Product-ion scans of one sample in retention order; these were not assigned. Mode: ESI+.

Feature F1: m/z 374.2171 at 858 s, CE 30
63.4547 97
65.3086 100
67.2640 92
72.4867 82
80.9342 83
111.6600 100
147.8280 100

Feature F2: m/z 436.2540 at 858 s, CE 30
149.0232 100
167.0337 37
167.9546 31
252.2734 31

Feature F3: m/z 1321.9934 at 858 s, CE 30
159.0129 31
181.9041 30
190.1332 29
208.2453 32
213.1566 31
343.7464 30
405.1250 29
495.2668 64
496.2701 45
551.3276 100
552.3299 55
607.3934 84
608.3959 70
663.4529 70
1167.7889 33
1299.0942 32

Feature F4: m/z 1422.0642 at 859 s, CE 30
174.7530 87
332.0045 100
771.5670 98
1102.0399 86

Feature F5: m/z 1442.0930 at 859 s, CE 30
184.0733 100
217.1562 77
348.7952 89
1170.6100 88

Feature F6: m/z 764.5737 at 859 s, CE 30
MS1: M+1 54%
102.1276 100

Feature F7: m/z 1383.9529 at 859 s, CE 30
213.5715 81
297.1892 80
337.8695 84
399.3561 100

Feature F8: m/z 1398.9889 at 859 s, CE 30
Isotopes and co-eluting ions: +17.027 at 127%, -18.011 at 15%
188.7849 100
207.9585 96
219.9337 77
276.8759 99
341.0818 87

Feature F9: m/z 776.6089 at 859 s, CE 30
86.0963 3
124.9996 2
184.0734 100
185.0766 13

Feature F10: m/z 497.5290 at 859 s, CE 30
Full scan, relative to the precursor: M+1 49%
83.0854 89
97.1012 100
133.0858 84

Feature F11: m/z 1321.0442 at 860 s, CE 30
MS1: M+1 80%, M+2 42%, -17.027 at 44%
198.1634 14
217.8916 12
218.7914 14
257.8033 11
495.2694 60
516.0766 13
551.3269 77
607.3886 100
663.4537 74
770.9961 13
967.6854 14

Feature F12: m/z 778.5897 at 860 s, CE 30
86.0962 5
87.0998 2
116.1432 6
124.9997 3
184.0731 100
185.0767 36
186.0777 24
271.7919 2

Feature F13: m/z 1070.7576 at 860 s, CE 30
145.1229 93
234.5551 100
500.4002 96

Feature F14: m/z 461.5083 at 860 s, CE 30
57.0699 100
69.0699 68
71.0855 80
83.0851 41
85.1008 54
97.1011 88
111.1166 73
166.1352 40
323.1305 34

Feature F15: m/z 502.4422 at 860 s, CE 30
85.9031 40
88.1123 100
102.1284 47
123.0800 48
339.7574 41
364.9295 45

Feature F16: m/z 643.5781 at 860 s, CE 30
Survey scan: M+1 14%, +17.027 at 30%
89.0596 72
94.9263 30
113.0599 100
114.0630 41
133.0860 89
269.2247 30

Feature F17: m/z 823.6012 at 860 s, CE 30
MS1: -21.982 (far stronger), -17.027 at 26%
86.0964 13
130.0165 3
146.9818 46
184.0732 100
222.0134 5
226.8555 3
301.0500 3
331.1008 3
617.5407 3
618.5554 11
639.5353 7
640.5364 30
764.5328 18
823.6028 13

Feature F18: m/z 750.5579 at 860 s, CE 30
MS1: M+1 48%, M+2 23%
88.1120 100
184.0731 5

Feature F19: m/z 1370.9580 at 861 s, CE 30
311.0899 25
330.8478 20
495.2653 76
526.8457 23
551.3292 100
552.3303 58
607.3859 95
608.3968 73
663.4533 58
664.4538 50
674.2605 19
722.0189 20

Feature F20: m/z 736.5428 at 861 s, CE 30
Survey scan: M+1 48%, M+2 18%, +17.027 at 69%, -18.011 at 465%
100.6434 59
109.3400 62
117.2655 60
122.5246 61
144.3377 61
154.0585 62
185.1285 100
246.8923 63

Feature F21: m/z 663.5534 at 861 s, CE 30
383.1406 5
439.2030 25
440.2062 3
495.2654 100
496.2691 13
551.3281 55
552.3317 8
607.3909 21
608.3929 4
663.5596 20

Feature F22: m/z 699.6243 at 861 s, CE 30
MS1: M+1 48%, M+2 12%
91.1292 90
121.9981 87
122.0687 96
169.8814 84
231.1004 91
271.2634 86
308.3607 84
352.8737 87
363.2137 87
427.8633 100
486.2381 85
532.3106 90
585.2029 90
600.6791 97
615.7812 87
617.5437 90
668.5523 96
680.4829 90

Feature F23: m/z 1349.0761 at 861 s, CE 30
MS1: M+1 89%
216.8526 14
607.3820 16
663.4611 15
685.4346 100
686.4420 97
929.1353 14
970.3294 13

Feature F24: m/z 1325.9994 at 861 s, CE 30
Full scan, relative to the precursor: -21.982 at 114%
215.1653 3
288.1166 3
485.2761 3
495.2659 8
551.3270 6
607.3909 4
663.5553 60
664.5584 9
685.4353 100
686.4420 12
872.1354 4
989.5561 4

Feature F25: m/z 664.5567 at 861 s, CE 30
383.1397 2
384.1443 3
439.2032 14
440.2064 25
495.2653 41
496.2690 100
497.2719 7
551.3281 15
552.3315 63
553.3331 5
607.3897 3
608.3940 28
609.3951 3
664.5621 35

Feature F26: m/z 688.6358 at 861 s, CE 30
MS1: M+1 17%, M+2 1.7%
81.9177 34
89.0597 64
113.0595 100
133.0863 61
325.2776 79
388.4681 33
494.7217 39

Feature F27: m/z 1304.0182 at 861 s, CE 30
390.7872 3
439.2059 4
495.2659 36
551.3282 39
552.3340 5
607.3918 34
608.3953 5
663.5602 100
664.5567 9
1161.4323 3

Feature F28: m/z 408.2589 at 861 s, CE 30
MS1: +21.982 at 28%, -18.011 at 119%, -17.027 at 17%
57.7810 77
59.8192 89
89.7379 88
217.4344 79
345.4173 100

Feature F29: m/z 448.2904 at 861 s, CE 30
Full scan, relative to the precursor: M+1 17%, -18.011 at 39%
88.1121 100
268.0166 25

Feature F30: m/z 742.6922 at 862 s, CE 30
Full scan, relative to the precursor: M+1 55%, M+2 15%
102.1275 100
169.0394 7
169.0586 6
564.7919 6
571.5494 52

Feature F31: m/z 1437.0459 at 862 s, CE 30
191.7897 31
227.2651 35
252.1104 34
268.8188 31
543.6195 36
578.5196 49
613.5191 44
614.5397 62
717.6941 38
738.5381 100
796.5830 79
797.6068 65

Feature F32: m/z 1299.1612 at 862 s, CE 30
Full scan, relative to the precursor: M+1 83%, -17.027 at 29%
173.0802 100
183.1557 10
645.1569 11
821.1741 11

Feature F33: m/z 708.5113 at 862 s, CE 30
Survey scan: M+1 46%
439.2037 13
495.2657 100
496.2695 10
551.3283 95
552.3313 11
607.3909 73
608.3934 11
663.4531 31
664.4619 5

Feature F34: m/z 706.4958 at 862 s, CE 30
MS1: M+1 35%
131.0746 7
283.9688 5
439.2047 16
495.2656 100
496.2698 11
535.8718 5
551.3282 97
552.3375 10
607.3925 66
608.3946 10
663.4557 32

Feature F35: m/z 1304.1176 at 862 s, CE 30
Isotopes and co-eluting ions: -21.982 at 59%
439.2046 3
495.2676 15
551.3290 22
552.3341 3
607.3908 19
663.5581 100
664.5613 11
683.8358 3

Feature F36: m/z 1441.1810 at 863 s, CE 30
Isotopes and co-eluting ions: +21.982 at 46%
184.0737 100
235.5722 24
356.5569 24
706.2735 23

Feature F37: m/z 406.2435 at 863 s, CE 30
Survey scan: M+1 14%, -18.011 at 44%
88.1122 100
99.1217 64
167.9606 62
191.3408 59

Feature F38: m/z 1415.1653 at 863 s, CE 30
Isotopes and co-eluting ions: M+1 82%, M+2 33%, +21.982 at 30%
184.0734 100
246.9025 31
324.3216 30
337.2100 29
390.2258 33
522.4977 28

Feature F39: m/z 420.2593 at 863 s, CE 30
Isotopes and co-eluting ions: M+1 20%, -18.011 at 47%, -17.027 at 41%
55.2170 93
58.6136 73
90.2711 90
97.0644 95
130.6107 87
158.0387 81
180.7671 100
212.9058 85
356.5812 78

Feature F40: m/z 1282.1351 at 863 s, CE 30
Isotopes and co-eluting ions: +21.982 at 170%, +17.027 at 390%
173.0808 100
226.1701 20
246.9457 24
528.1052 25
580.1297 23
652.3633 23
699.2084 22

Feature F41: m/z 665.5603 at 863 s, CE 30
73.9513 4
94.0680 4
136.8497 4
144.0271 4
158.8132 4
439.2068 5
440.2046 20
441.2100 19
495.2630 9
496.2693 61
497.2713 73
498.2737 4
552.3323 27
553.3356 60
554.3369 4
608.3917 5
609.3982 32
665.5632 100

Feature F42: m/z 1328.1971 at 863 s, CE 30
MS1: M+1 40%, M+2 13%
535.5752 40
664.5582 51
665.5693 52
685.4412 52
686.4388 100
687.4384 68
870.7664 37
1186.0402 41

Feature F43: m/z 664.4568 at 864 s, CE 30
383.1414 4
384.1468 3
439.2030 22
440.2063 25
495.2654 57
495.3579 2
496.2689 100
497.2763 3
551.3281 25
552.3317 76
553.3370 3
603.5380 3
604.5404 3
607.3965 4
608.3939 32

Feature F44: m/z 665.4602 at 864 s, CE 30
73.9514 7
137.1778 5
147.0645 4
212.1629 5
319.0914 5
439.2006 7
440.2056 27
441.2123 20
495.2666 14
496.2689 99
497.2718 100
550.5333 4
551.3242 7
552.3353 39
553.3347 82
605.5412 6
608.3954 10
609.3963 36

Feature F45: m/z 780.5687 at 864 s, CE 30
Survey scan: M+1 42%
118.1224 100
140.0686 16
184.0738 14
433.6540 3

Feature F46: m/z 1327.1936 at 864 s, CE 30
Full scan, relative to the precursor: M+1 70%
145.0625 21
291.2028 15
404.4425 20
566.1599 16
663.5495 46
664.5545 44
685.4305 94
686.4377 100

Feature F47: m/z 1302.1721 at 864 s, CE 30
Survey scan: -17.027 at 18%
348.4059 89
414.6858 100

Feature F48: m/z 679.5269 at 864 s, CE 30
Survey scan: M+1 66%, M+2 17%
83.0006 13
382.8895 12
495.2674 83
513.2137 16
551.3307 100
607.3905 83
663.4548 20

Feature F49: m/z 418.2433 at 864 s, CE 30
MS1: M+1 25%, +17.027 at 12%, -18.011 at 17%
59.0603 43
88.1119 100
211.8690 45
330.2758 40

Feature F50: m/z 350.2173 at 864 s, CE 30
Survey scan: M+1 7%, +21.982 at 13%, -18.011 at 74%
61.6874 100
69.3656 79
79.3368 73
263.8312 79

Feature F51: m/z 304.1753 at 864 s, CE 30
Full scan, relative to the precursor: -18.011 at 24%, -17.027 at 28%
73.9482 89
110.8971 90
198.9669 100
268.8394 84

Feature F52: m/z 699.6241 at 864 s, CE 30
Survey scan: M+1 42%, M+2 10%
89.0593 85
133.0852 100
255.7395 67
613.4218 78

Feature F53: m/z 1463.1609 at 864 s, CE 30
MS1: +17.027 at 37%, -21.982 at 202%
184.0731 67
534.7387 48
639.5318 71
822.6010 100

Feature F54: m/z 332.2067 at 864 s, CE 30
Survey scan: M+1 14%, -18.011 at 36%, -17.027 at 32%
76.2831 100
89.5085 83

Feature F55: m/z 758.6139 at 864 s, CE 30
184.0730 100
222.2233 16
560.5388 14
603.5342 17

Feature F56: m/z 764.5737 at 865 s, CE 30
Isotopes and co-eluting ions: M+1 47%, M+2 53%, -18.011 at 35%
102.1275 100

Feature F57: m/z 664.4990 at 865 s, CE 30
383.1404 5
384.1454 3
439.2028 16
440.2065 21
495.2653 42
496.2690 100
497.2724 5
551.3281 17
552.3315 67
552.4409 2
553.3326 5
604.5310 2
607.3935 4
608.3937 26
609.4001 3

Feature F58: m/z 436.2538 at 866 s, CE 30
71.0855 12
97.9303 12
98.9051 11
149.0231 100
167.0336 26
307.6661 10

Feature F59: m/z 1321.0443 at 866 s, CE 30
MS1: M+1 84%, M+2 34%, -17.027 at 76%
214.8925 92
246.7626 94
376.6582 100
1029.9878 93

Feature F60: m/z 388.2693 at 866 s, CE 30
63.7835 20
88.1119 100
110.3929 19
154.6528 21

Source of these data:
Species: Caenorhabditis elegans
Acquired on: Thermo Orbitrap ID-X Tribrid
This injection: genotype: osm-8(dr170) ptr-23(dr180) double mutant; material: whole worms (day 1 adults); method: positive mode lipidomics, C18; time: day 1 adult; medium: NGM plates with OP50, 51 mM NaCl; chromatography: Reversed phase; Thermo Accucore Vanquish C18+ UHPLC (100 x 2.1mm, 1.5um)
Project: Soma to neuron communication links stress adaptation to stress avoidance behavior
